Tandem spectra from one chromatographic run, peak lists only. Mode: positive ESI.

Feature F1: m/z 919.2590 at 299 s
m/z (Th),abundance
73.0248,5
80.0504,7
87.0396,13
89.0551,49
90.0586,3
102.0623,24
111.0669,3
113.0535,5
115.0692,4
117.0851,8
124.0743,30
131.0637,9
133.0792,100
134.0828,7
144.0699,4
146.0865,22
155.0912,14
157.0775,2
159.0934,4
161.1096,4
166.0822,4
168.0986,10
175.0880,8
177.1032,52
178.1065,4
188.0933,3
190.1111,4
199.1153,7
219.1119,3
221.1272,13
265.1517,4
309.1758,3

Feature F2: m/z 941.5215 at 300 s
m/z (Th),abundance
73.0245,6
80.0504,7
87.0398,13
89.0552,48
90.0588,2
102.0623,22
113.0538,5
115.0691,3
117.0849,8
124.0744,32
131.0637,10
133.0791,100
134.0826,6
144.0695,5
146.0863,21
155.0915,14
157.0773,3
159.0935,4
161.1091,3
166.0818,5
168.0981,10
175.0875,9
177.1034,52
178.1066,4
188.0939,3
190.1109,5
199.1154,6
210.1064,2
212.1224,2
219.1119,3
221.1268,14
265.1508,6
309.1756,3

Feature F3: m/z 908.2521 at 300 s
m/z (Th),abundance
73.0246,6
80.0508,8
87.0394,13
89.0550,50
90.0584,2
102.0622,24
113.0542,6
115.0693,3
117.0849,10
124.0743,33
131.0637,8
133.0791,100
134.0825,7
144.0692,4
146.0861,21
155.0916,15
159.0934,4
161.1089,3
166.0814,4
168.0985,10
175.0880,9
177.1033,48
178.1075,5
188.0935,2
190.1106,4
199.1149,5
219.1120,3
221.1269,14
265.1514,5
309.1745,4

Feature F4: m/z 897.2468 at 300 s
m/z (Th),abundance
73.0250,5
73.0608,2
80.0505,8
87.0395,11
89.0551,50
90.0583,2
102.0623,29
111.0670,3
113.0534,6
115.0694,2
117.0851,7
124.0742,35
131.0639,8
133.0791,100
134.0827,6
144.0700,3
146.0864,23
155.0909,16
157.0778,2
159.0943,3
166.0820,3
168.0982,11
175.0873,9
177.1031,51
178.1065,4
190.1100,4
199.1158,7
219.1128,3
221.1269,13
265.1504,4
309.1739,2

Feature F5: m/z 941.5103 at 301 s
m/z (Th),abundance
73.0238,6
80.0494,7
87.0385,15
89.0540,51
90.0573,2
102.0610,22
113.0530,6
115.0680,3
117.0835,9
124.0728,31
131.0619,9
133.0774,100
134.0807,7
144.0673,7
146.0842,21
155.0892,13
157.0758,2
159.0917,5
161.1072,3
166.0799,6
168.0965,9
175.0856,9
177.1014,48
178.1046,4
188.0915,4
190.1079,5
199.1140,6
219.1073,3
221.1246,13
232.1149,3
265.1487,5
309.1697,2
355.2425,8
356.2445,3
373.2516,6
391.2589,3

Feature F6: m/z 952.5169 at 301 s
m/z (Th),abundance
73.0238,4
73.0598,3
80.0491,5
87.0386,13
89.0541,47
90.0572,3
102.0613,24
113.0524,5
115.0677,3
117.0835,11
124.0728,28
131.0615,9
133.0774,100
134.0813,6
144.0675,7
146.0848,22
155.0891,13
157.0760,3
159.0916,4
161.1067,3
166.0794,7
168.0968,10
175.0858,8
177.1013,50
178.1051,3
188.0909,4
190.1081,4
199.1135,6
210.1031,3
212.1202,2
219.1085,4
221.1250,13
232.1143,2
265.1479,5
309.1707,3

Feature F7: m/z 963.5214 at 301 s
m/z (Th),abundance
73.0239,5
73.0603,2
80.0495,6
87.0383,11
89.0539,43
90.0575,2
102.0608,21
113.0525,6
115.0680,3
117.0837,10
124.0726,28
131.0616,11
133.0773,100
134.0808,6
144.0674,8
146.0846,18
155.0894,13
157.0759,3
159.0918,5
161.1069,3
166.0799,9
168.0960,9
175.0853,9
177.1013,54
178.1042,4
188.0911,7
190.1090,4
199.1129,6
210.1037,3
212.1191,2
219.1086,3
221.1246,15
232.1155,3
265.1485,5
309.1703,3

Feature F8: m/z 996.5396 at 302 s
m/z (Th),abundance
73.0236,3
73.0606,3
80.0492,7
87.0390,12
89.0541,49
102.0612,17
113.0524,6
115.0689,3
117.0834,9
124.0729,24
131.0623,9
133.0774,100
134.0806,6
144.0678,12
146.0844,20
155.0897,11
157.0750,3
159.0913,5
161.1057,4
166.0798,12
168.0972,11
175.0847,9
177.1011,58
178.1043,4
188.0917,8
190.1084,5
199.1129,6
201.0979,2
210.1037,6
219.1088,4
221.1245,16
232.1169,3
243.1346,2
254.1279,2
265.1482,6
309.1727,3

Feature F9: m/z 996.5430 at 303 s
m/z (Th),abundance
73.0245,3
80.0493,6
87.0391,15
89.0545,47
102.0617,20
113.0533,5
115.0684,3
117.0845,8
124.0733,22
131.0625,11
133.0784,100
134.0822,6
144.0686,13
146.0850,23
155.0905,9
157.0766,6
159.0928,5
161.1086,3
166.0812,15
168.0975,8
175.0867,9
177.1022,63
178.1062,5
188.0927,10
190.1091,5
199.1139,6
201.1009,4
210.1034,6
212.1200,5
219.1098,5
221.1268,16
232.1154,7
254.1275,4
265.1502,7
283.1596,3
309.1729,4

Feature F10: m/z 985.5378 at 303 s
m/z (Th),abundance
73.0235,3
80.0500,3
87.0394,15
89.0547,48
102.0616,22
113.0525,4
115.0684,5
117.0844,16
124.0734,24
131.0621,11
133.0784,100
134.0814,5
137.0535,3
144.0688,18
146.0856,23
155.0908,11
157.0752,5
159.0950,5
166.0800,15
168.0974,7
175.0844,9
177.1024,53
178.1055,3
188.0925,11
190.1094,5
199.0814,3
199.1141,7
201.1025,3
210.1052,8
219.1073,3
221.1260,15
232.1160,5
245.1236,3
254.1274,3
265.1491,5
309.1713,3

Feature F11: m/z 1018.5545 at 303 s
m/z (Th),abundance
80.0504,5
87.0390,10
89.0544,50
102.0614,13
113.0529,6
115.0691,6
117.0843,9
124.0735,18
131.0621,7
133.0781,100
134.0813,6
144.0687,16
146.0849,19
155.0897,11
157.0759,7
159.0925,4
161.1078,4
166.0813,20
168.0978,12
175.0859,7
177.1017,59
178.1054,6
179.0910,4
188.0919,14
190.1082,3
199.0833,3
199.1141,8
201.0998,4
210.1049,11
219.1091,6
221.1261,23
232.1164,9
254.1273,6
265.1493,4
276.1398,4
309.1702,5

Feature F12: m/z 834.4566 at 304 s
m/z (Th),abundance
73.0256,8
80.0518,8
87.0408,17
89.0565,65
101.0196,19
102.0636,32
112.0710,9
113.0559,16
117.0871,12
124.0765,37
129.0499,75
130.0532,5
131.0653,9
133.0811,100
134.0842,8
144.0718,17
146.0883,21
155.0929,15
166.0840,15
168.1003,10
175.0895,7
177.1061,58
178.1091,5
188.0969,11
199.1191,6
210.1086,6
212.0843,13
221.1311,15
240.1143,19
241.0985,100
242.1023,13
258.1249,69
259.1284,12
416.2146,7
676.3652,7
834.4583,8

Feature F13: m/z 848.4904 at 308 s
m/z (Th),abundance
80.0524,2
87.0426,4
89.0589,13
97.0642,3
101.0217,14
102.0678,5
102.0896,5
113.0597,8
115.0744,4
123.0792,3
124.0799,11
126.0895,16
127.0927,3
129.0530,37
131.0677,3
133.0841,33
144.0758,6
144.1004,9
146.0920,4
166.0885,6
175.0972,3
177.1098,11
188.1020,4
221.1398,3
226.1066,7
241.1042,14
242.1103,2
254.1403,3
272.1468,100
273.1497,18
274.1521,3
357.2724,3
690.4031,4
807.9935,3
846.4612,3
848.4888,7

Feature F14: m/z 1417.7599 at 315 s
m/z (Th),abundance
339.2700,4
357.2800,100
358.2833,26
359.2872,4
375.2901,24
376.2934,6
473.2560,2
749.5738,4
750.5768,2
767.5817,7
768.5867,3
785.5926,2
847.5398,4
848.5417,2
865.5505,5
866.5533,3

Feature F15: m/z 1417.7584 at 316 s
m/z (Th),abundance
339.2716,4
357.2798,100
358.2827,24
359.2882,3
375.2906,21
376.2921,6
473.2592,3
749.5744,4
767.5806,7
768.5875,3
785.5953,2
847.5383,5
848.5391,2
865.5526,5
866.5568,2

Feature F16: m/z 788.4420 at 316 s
m/z (Th),abundance
95.0491,4
113.0597,48
114.0632,3
123.0805,10
124.0806,2
127.0756,4
130.0862,8
133.0868,4
177.1133,3
212.0921,11
230.1028,100
231.1061,13
233.1548,9
244.1186,10
289.1813,4
307.1917,3
357.2801,3
365.2326,5
594.3279,6
595.3328,2

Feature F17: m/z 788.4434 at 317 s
m/z (Th),abundance
83.0499,2
89.0599,4
95.0487,4
113.0596,46
114.0631,3
115.0756,4
123.0807,11
124.0818,3
127.0757,4
130.0859,7
133.0861,5
137.0964,2
177.1116,3
212.0922,11
230.1027,100
231.1059,12
233.1541,10
244.1188,8
289.1793,6
307.1914,3
347.2227,2
357.2826,3
365.2339,4
594.3276,7
595.3311,3

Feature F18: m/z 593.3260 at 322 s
m/z (Th),abundance
89.0586,3
102.0665,2
124.0751,7
133.0844,3
149.0577,4
180.0999,100
181.1028,11
303.1669,57
304.1697,11
343.1617,17
344.1681,10
345.1737,2
468.2431,11
469.2460,4

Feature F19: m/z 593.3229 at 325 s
m/z (Th),abundance
124.0735,7
180.0989,100
181.1021,13
303.1653,58
304.1685,11
343.1599,15
344.1663,11
345.1699,2
468.2415,11
469.2445,3

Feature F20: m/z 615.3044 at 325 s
m/z (Th),abundance
89.0585,3
102.0659,2
124.0770,2
133.0841,4
146.0551,6
177.1095,2
180.0979,10
190.0793,4
202.0803,40
203.0842,5
281.1581,3
303.1646,6
304.1687,2
313.1471,100
314.1513,18
315.1519,3
325.1468,41
326.1503,8
347.1216,2
365.1361,3
367.1584,3
490.2235,9
491.2270,3
615.3038,35

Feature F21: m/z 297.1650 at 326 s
m/z (Th),abundance
96.0788,3
106.0624,7
107.0708,2
110.0578,25
120.0786,12
121.0862,5
124.0723,18
125.0806,25
126.0889,25
127.0929,2
131.0706,89
132.0778,10
134.0945,5
136.0735,14
138.0890,7
140.0752,9
145.0686,3
148.0726,5
154.0729,51
162.0913,3
164.0679,15
166.0835,100
167.0862,9
179.0909,12
180.0987,64
181.1012,7
211.1186,6
212.1236,3
225.1337,2
263.1495,2
269.1243,3
270.1334,2
271.1384,17
272.1459,3
283.1410,2
285.1539,9

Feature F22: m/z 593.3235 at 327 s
m/z (Th),abundance
124.0735,7
180.0991,100
181.1024,13
303.1656,56
304.1691,11
343.1603,14
344.1666,10
345.1705,2
468.2417,9
469.2449,3

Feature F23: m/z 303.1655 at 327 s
m/z (Th),abundance
81.0666,3
97.0611,3
107.0828,5
109.0628,8
109.0977,6
110.0959,5
111.0411,3
115.0707,2
119.0823,8
120.0793,10
121.0912,9
123.0791,5
124.0744,26
131.0830,3
133.0971,3
134.0937,5
136.1110,4
138.0897,23
139.0040,4
145.0959,2
147.1148,4
149.0937,4
149.1250,3
157.0124,4
157.0980,6
171.0319,3
180.0989,100
181.1016,6
284.2947,2

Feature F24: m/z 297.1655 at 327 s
m/z (Th),abundance
95.0834,4
106.0646,6
110.0581,23
120.0792,15
121.0607,3
121.0909,5
123.0777,4
124.0713,14
125.0819,27
126.0891,30
131.0707,100
132.0779,14
133.0988,3
134.0948,9
136.0737,11
137.0765,4
138.0897,5
140.0748,10
154.0729,43
161.0952,3
162.0896,4
164.0685,19
166.0839,97
167.0865,12
179.0656,3
179.0920,14
180.0992,55
181.1007,5
211.1179,6
212.1255,3
237.1042,5
253.1282,3
271.1408,21
272.1440,5
283.1384,3
285.1555,10

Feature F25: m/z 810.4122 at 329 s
m/z (Th),abundance
89.0595,3
97.0629,2
99.0427,3
111.0424,2
113.0574,4
123.0401,5
123.0789,6
129.0537,2
131.0662,3
133.0839,8
139.0748,2
143.1047,3
144.0714,2
163.0732,2
177.0823,3
177.1105,3
195.0970,3
197.0749,2
207.0959,2
209.0740,7
223.0869,3
251.0914,3
255.1177,2
258.1348,2
265.1370,2
267.1153,3
381.1829,3
407.1969,2
437.2092,2
539.2610,2
652.3267,5
653.3199,4
654.3302,3
710.3991,2
808.3923,4
810.4124,100

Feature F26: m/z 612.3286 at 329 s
m/z (Th),abundance
80.0538,12
89.0584,15
97.0623,8
102.0657,8
113.0577,29
123.0390,19
123.0779,23
124.0790,12
131.0696,10
133.0848,33
137.0566,12
146.0910,13
177.1094,18
179.1026,12
180.0994,13
181.0804,9
193.0793,11
195.0963,13
197.0765,11
202.0812,32
209.0755,14
230.0982,20
237.1053,10
251.1235,8
267.1169,11
295.1507,13
313.1483,100
314.1534,13
323.1422,10
325.1466,56
326.1483,8
395.2223,9
413.2264,15
490.2230,10
609.3252,15
610.3345,9

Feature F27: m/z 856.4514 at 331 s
m/z (Th),abundance
89.0578,1
101.0580,1
115.0737,1
123.0419,3
123.0785,1
124.0775,1
133.0837,1
137.0546,2
137.0949,2
139.0716,1
143.1045,1
144.0740,1
155.1027,1
165.0844,1
181.0824,1
193.0808,1
195.0985,1
197.0771,1
209.0736,2
223.0910,1
237.1072,1
241.1031,1
251.1254,2
253.1357,1
369.1813,1
423.1998,1
439.2009,2
441.1969,1
453.2023,1
629.3848,1
698.3530,4
699.3540,1
853.3787,1
853.4304,2
854.4347,10
856.4525,100

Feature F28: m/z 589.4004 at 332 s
m/z (Th),abundance
95.0844,11
109.0994,9
133.0984,9
135.1145,14
147.1139,7
149.1303,14
159.1136,9
161.1301,10
163.1460,12
173.1299,7
175.1449,10
177.1615,9
180.0990,60
185.1294,7
187.1452,9
189.1610,12
199.1451,12
201.1600,25
203.1766,10
207.1706,7
215.1760,11
217.1563,7
219.1711,14
233.1864,7
245.1861,19
255.2069,8
267.2069,8
273.2176,11
303.1658,28
343.1617,11
409.3409,8
421.3401,100
422.3428,33
423.3510,9
439.3498,47
440.3535,16

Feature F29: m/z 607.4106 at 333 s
m/z (Th),abundance
89.0585,9
95.0835,9
107.0837,9
121.0990,20
123.1159,8
133.0988,17
135.1148,16
145.0975,9
147.1141,13
149.1299,14
159.1139,18
161.1298,26
163.1458,15
175.1452,28
177.1614,16
187.1445,16
189.1615,37
199.1448,11
201.1616,24
203.1764,21
205.1564,15
207.1710,34
215.1756,24
217.1951,11
219.1708,35
233.1876,19
381.3118,12
403.3304,11
409.3406,14
421.3411,59
422.3438,24
439.3508,100
440.3554,40
441.3578,9
457.3612,36
458.3620,12

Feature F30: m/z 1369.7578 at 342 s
m/z (Th),abundance
323.2703,7
341.2809,13
342.2835,3
359.2910,100
360.2942,25
361.2973,3
699.5642,6
700.5683,3
717.5733,6
718.5774,3

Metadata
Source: Homo sapiens
Acquired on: maXis
Extract: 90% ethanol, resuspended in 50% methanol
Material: feces (swab extract)
Method: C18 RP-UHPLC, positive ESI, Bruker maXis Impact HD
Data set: feeding study
